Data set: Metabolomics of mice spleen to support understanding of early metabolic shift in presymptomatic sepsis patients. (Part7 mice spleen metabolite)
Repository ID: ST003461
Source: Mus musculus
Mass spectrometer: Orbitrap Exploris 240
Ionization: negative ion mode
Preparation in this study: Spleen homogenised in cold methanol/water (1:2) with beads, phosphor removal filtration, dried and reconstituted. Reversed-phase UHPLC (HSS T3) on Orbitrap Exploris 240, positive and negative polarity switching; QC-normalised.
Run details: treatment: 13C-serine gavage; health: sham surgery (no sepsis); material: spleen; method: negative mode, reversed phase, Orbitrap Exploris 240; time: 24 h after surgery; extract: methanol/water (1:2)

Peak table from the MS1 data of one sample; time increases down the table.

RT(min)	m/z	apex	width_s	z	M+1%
6.36	691.817	1.6e5	3	2	79
6.36	708.324	6.3e4	3	-	-
6.36	427.176	5.7e4	3	-	-
6.36	454.195	5.1e4	3	-	-
6.37	165.019	2.0e5	5	-	-
6.37	505.192	1.1e5	3	-	-
6.37	121.029	8.8e4	5	-	-
6.37	636.306	8.8e4	3	2	92
6.38	679.822	2.4e5	3	2	71
6.38	595.271	1.7e5	3	-	-
6.38	317.126	1.2e5	3	-	-
6.38	481.279	1.1e5	3	-	-
6.38	408.063	1.1e5	3	-	-
6.38	710.398	1.1e5	3	2	75
6.38	648.301	9.2e4	3	2	73
6.38	398.034	8.1e4	3	-	-
6.38	544.274	7.9e4	2	-	-
6.38	260.104	5.1e4	3	-	-
6.38	259.130	4.8e4	3	-	-
6.39	755.367	2.8e5	3	2	83
6.39	948.955	2.6e5	3	2	91
6.39	364.188	1.0e5	3	-	-
6.39	473.208	3.6e4	3	-	-
6.40	366.180	2.7e5	3	-	-
6.40	913.436	1.6e5	3	2	96
6.40	261.088	1.6e5	3	-	-
6.40	293.115	1.3e5	3	-	-
6.40	393.199	1.1e5	3	-	-
6.40	376.209	1.0e5	3	-	-
6.40	330.204	1.0e5	3	-	-
6.40	368.177	7.5e4	3	-	-
6.40	344.219	5.0e4	3	-	-
6.41	313.100	2.1e5	3	-	-
6.41	709.859	1.9e5	3	2	83
6.41	772.845	1.7e5	3	2	80
6.41	340.118	1.2e5	3	-	-
6.41	336.106	3.8e4	3	-	-
6.43	647.327	2.6e5	3	2	74
6.43	304.130	1.1e5	3	-	-
6.43	406.050	1.0e5	3	-	-
6.43	315.097	6.0e4	3	-	-
6.44	651.302	2.1e5	3	2	73
6.44	869.920	1.2e5	3	2	106
6.44	936.499	7.9e4	3	1	68
6.44	778.459	7.5e4	3	-	-
6.44	785.935	5.4e4	3	-	-
6.44	911.459	4.5e4	3	-	-
6.45	438.073	1.6e5	3	-	-
6.45	428.044	1.2e5	3	-	-
6.45	300.193	9.4e4	5	-	-
6.45	430.042	3.7e4	3	-	-
6.46	330.204	1.1e5	3	-	-
6.46	954.473	1.0e5	3	2	78
6.46	961.480	8.8e4	3	2	100
6.46	336.170	7.1e4	3	-	-
6.46	414.186	6.9e4	3	-	-
6.46	346.198	6.1e4	4	-	-
6.46	428.202	3.8e4	4	-	-
6.46	172.098	3.7e4	3	-	-
6.47	213.964	1.3e5	4	-	-
6.47	314.209	8.8e4	3	-	-
6.48	436.134	2.5e5	3	1	19
6.48	848.418	2.2e5	3	2	109
6.48	322.141	1.8e5	3	-	-
6.48	388.094	1.6e5	3	-	-
6.48	734.837	1.5e5	3	2	83
6.48	358.117	1.2e5	3	-	-
6.48	562.300	6.9e4	3	-	-
6.48	780.365	4.9e4	3	-	-
6.48	280.004	3.9e4	3	-	-
6.48	572.305	3.7e4	3	-	-
6.49	686.830	1.9e5	3	2	95
6.49	395.161	4.9e4	3	-	-
6.49	269.975	4.7e4	5	-	-
6.49	368.143	4.7e4	3	-	-
6.50	406.050	2.4e5	3	1	19
6.50	396.022	1.5e5	3	-	-
6.50	375.121	1.0e5	3	-	-
6.50	596.766	5.5e4	3	-	-
6.50	550.252	4.4e4	11	-	-
6.51	499.239	2.8e5	3	1	22
6.51	421.223	1.3e5	3	-	-
6.51	271.166	1.1e5	3	-	-
6.51	318.110	1.0e5	3	-	-
6.51	897.986	1.0e5	3	2	114
6.51	859.911	9.8e4	3	-	-
6.51	419.197	6.4e4	3	-	-
6.51	614.318	5.7e4	3	-	-
6.51	339.154	3.9e4	4	-	-
6.53	388.005	2.3e5	3	1	31
6.53	385.246	1.7e5	3	-	-
6.53	377.133	1.5e5	2	-	-
6.53	331.128	1.1e5	3	-	-
6.53	363.065	1.1e5	3	-	-
6.53	307.130	8.8e4	3	-	-
6.53	448.242	8.0e4	3	-	-
6.53	353.036	6.9e4	3	-	-
6.53	257.049	4.1e4	3	-	-
6.54	816.427	2.0e5	3	1	41
6.54	651.303	1.4e5	3	2	64
6.54	443.251	9.0e4	3	-	-
6.55	785.899	1.7e5	3	2	109
6.55	916.460	1.4e5	3	3	147
6.55	449.204	1.2e5	7	1	26
6.55	760.426	5.2e4	3	-	-
6.56	867.923	1.6e5	3	2	91
6.56	343.199	8.5e4	3	-	-
6.56	345.157	4.7e4	3	-	-
6.57	573.764	1.0e5	3	2	64
6.58	538.245	1.6e5	3	2	71
6.58	833.957	1.2e5	3	2	100
6.58	334.177	4.3e4	3	-	-
6.59	375.171	2.6e5	3	-	-
6.59	472.058	1.6e5	3	-	-
6.59	357.164	1.3e5	3	-	-
6.59	462.029	1.1e5	3	-	-
6.59	427.060	8.7e4	3	-	-
6.59	395.122	8.0e4	3	-	-
6.59	316.188	6.8e4	3	-	-
6.59	212.882	3.8e4	17	-	-
6.59	701.885	3.7e4	3	-	-
6.60	645.811	1.9e5	3	2	51
6.60	924.430	1.6e5	3	2	92
6.60	456.295	1.5e5	3	-	-
6.60	368.036	1.4e5	3	-	-
6.60	286.177	1.2e5	3	-	-
6.60	343.096	1.1e5	3	-	-
6.60	370.033	1.0e5	3	-	-
6.60	413.204	8.6e4	4	-	-
6.60	485.223	8.3e4	3	-	-
6.60	311.159	8.0e4	3	-	-
6.60	333.068	7.1e4	3	-	-
6.60	386.099	6.3e4	3	-	-
6.60	403.201	6.2e4	4	-	-
6.60	401.071	6.0e4	3	-	-
6.60	345.097	4.5e4	3	-	-
6.60	411.084	4.5e4	3	-	-
6.60	371.040	4.4e4	3	-	-
6.60	414.186	4.2e4	6	-	-
6.60	379.147	4.0e4	3	-	-
6.61	416.194	2.5e5	3	-	-
6.61	454.167	1.3e5	2	-	-
6.61	366.146	7.5e4	3	-	-
6.61	439.254	4.4e4	3	-	-
6.62	714.880	1.2e5	3	2	80
6.62	92.920	9.8e4	61	-	-
6.62	467.260	9.2e4	3	-	-
6.62	545.204	4.7e4	3	-	-
6.62	725.316	4.4e4	3	-	-
6.64	555.315	1.2e5	4	1	30
6.64	793.408	1.2e5	3	-	-
6.65	827.394	2.1e5	3	2	95
6.66	791.875	1.6e5	3	2	73
6.66	326.209	1.2e5	3	-	-
6.66	360.196	6.5e4	3	-	-
6.67	391.220	1.7e5	3	-	-
6.67	598.271	1.7e5	3	1	24
6.67	366.198	1.1e5	3	-	-
6.67	520.254	9.9e4	3	-	-
6.67	487.181	9.6e4	3	-	-
6.67	159.066	7.2e4	3	-	-
6.67	547.274	7.2e4	3	-	-
6.67	241.119	6.3e4	4	-	-
6.67	573.764	6.2e4	3	2	75
6.67	494.223	5.7e4	3	-	-
6.67	484.278	5.2e4	3	-	-
6.67	380.230	4.8e4	5	-	-
6.68	954.803	1.1e5	3	3	148
6.68	916.795	6.9e4	3	-	-
6.68	344.183	4.7e4	4	-	-
6.69	368.036	1.3e5	3	-	-
6.69	357.164	1.2e5	3	-	-
6.69	380.062	1.1e5	3	-	-
6.69	343.096	9.8e4	3	-	-
6.69	370.033	7.4e4	3	-	-
6.69	911.967	4.3e4	3	2	98
6.69	917.129	4.2e4	3	-	-
6.70	444.197	2.7e5	3	-	-
6.70	430.006	2.2e5	3	-	-
6.70	261.125	1.6e5	3	-	-
6.70	409.105	1.5e5	3	-	-
6.70	364.188	1.3e5	3	-	-
6.70	748.359	8.2e4	3	2	101
6.70	559.260	7.1e4	3	-	-
6.71	334.123	8.4e4	3	-	-
6.71	786.895	7.7e4	3	2	105
6.71	872.954	3.8e4	3	-	-
6.72	273.146	2.6e5	3	-	-
6.72	940.479	7.4e4	3	2	77
6.74	405.251	2.7e5	3	1	24
6.74	136.863	6.4e4	31	-	-
6.74	580.772	5.6e4	3	-	-
6.74	341.935	3.8e4	6	-	-
6.75	121.029	9.6e4	5	-	-
6.75	133.907	6.0e4	26	-	-
6.75	102.933	4.0e4	7	-	-
6.76	207.837	1.9e5	7	-	-
6.76	205.840	1.9e5	8	-	-
6.76	219.845	1.3e5	9	-	-
6.76	452.238	8.3e4	3	-	-
